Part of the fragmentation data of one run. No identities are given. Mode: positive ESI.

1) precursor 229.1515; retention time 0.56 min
TOP: [142.0879]
LOW: [96.0811 98.0583 114.0547 115.0976 116.0716 124.0772 126.0892 143.0920 144.0850 170.0871]

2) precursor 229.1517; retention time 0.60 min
TOP: [142.0875]
MID: [96.0808]
LOW: [113.9652 114.0586 116.0762 124.0813 126.0956 143.0891]

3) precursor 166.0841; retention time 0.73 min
TOP: [103.0549 120.0822]
MID: [121.0848]
LOW: [91.0519 93.0865 102.0432 104.0591]

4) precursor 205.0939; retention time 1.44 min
TOP: [118.0665]
HIGH: [132.0828 143.0781 144.0819 146.0625]
MID: [91.0543 117.0578 119.0720 130.0660 142.0684 170.0601]
LOW: [115.0545 127.0556 145.0619 155.0572 159.1067]

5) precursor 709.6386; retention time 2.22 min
TOP: [213.2110 226.2486]
HIGH: [102.1129 185.2004 209.2136 222.2480 240.2661 244.2708 268.2780 313.3653 344.3256 355.3594 373.3844 544.5176 585.5778]
MID: [258.2833 359.3646 415.4018]

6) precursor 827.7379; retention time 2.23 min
TOP: [213.2087 226.2487]
HIGH: [209.2128 212.2244 216.2566 240.2672 244.2673 247.2164 344.3153 415.3980 442.4745 544.5206]
MID: [205.2092 214.2097 219.2042 230.2460 424.4591 716.6971]

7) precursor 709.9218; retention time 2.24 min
TOP: [129.1036]
HIGH: [655.7458 655.9446]
MID: [213.0904 226.1179 635.5264 635.7249 638.9252 639.1387 655.5524 656.1476 656.3510 658.7481 661.5467 685.8517 706.2220 706.3723 706.5130]

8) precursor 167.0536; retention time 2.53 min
TOP: [133.0155 151.0263]
MID: [115.0039 134.0126 152.0252]
LOW: [116.0046 122.9892 135.0186 138.9856 149.0476 153.0208 156.9907]

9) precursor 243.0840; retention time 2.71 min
TOP: [172.0887 198.0678]
HIGH: [145.0790 216.0796]
MID: [103.0556 130.0670 157.0656 170.0747 199.0741 200.0851]
LOW: [118.0645 136.0100 173.0902 180.9388 182.0716 190.0946 197.0820 217.0763]

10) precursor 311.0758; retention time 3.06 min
TOP: [156.0794]
HIGH: [108.0467]
MID: [92.0511 154.0629 156.0131 173.0602 218.0241 230.0812 245.1056]
LOW: [93.0534 109.0494 125.0587 126.0682 127.0532 141.0560 155.0714 157.0811 246.1082]

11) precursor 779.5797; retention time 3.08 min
TOP: [129.1021]
HIGH: [104.0541 110.0755 120.0808 136.0811 187.1476 215.1419 240.1350 260.1119]
MID: [102.0571 209.0941 226.1241 243.0845 251.1456 253.1659 661.4084 726.4315 753.4739]

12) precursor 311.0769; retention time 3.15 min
TOP: [108.0455 156.0774]
HIGH: [156.0120 245.1053]
MID: [92.0512 141.0533 154.0639 173.0599 218.0247 230.0809]
LOW: [99.0550 124.0496 125.0607 127.0525 155.0697 157.0767 236.0316 246.1112]

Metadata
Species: Mus musculus
MS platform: micrOTOF-Q II
Preparation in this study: Heart tissue extracted into aqueous and organic phases; analysed by LC-MS on a micrOTOF-Q II.
Treatment: infected with Trypanosoma cruzi
Material: heart tissue
Strain: C3H/HeJ
Extract: aqueous
Study: Determinants of Chagas disease progression
Tags: Chagas disease, Trypanosoma cruzi, heart, cardiac, GNPS, mouse
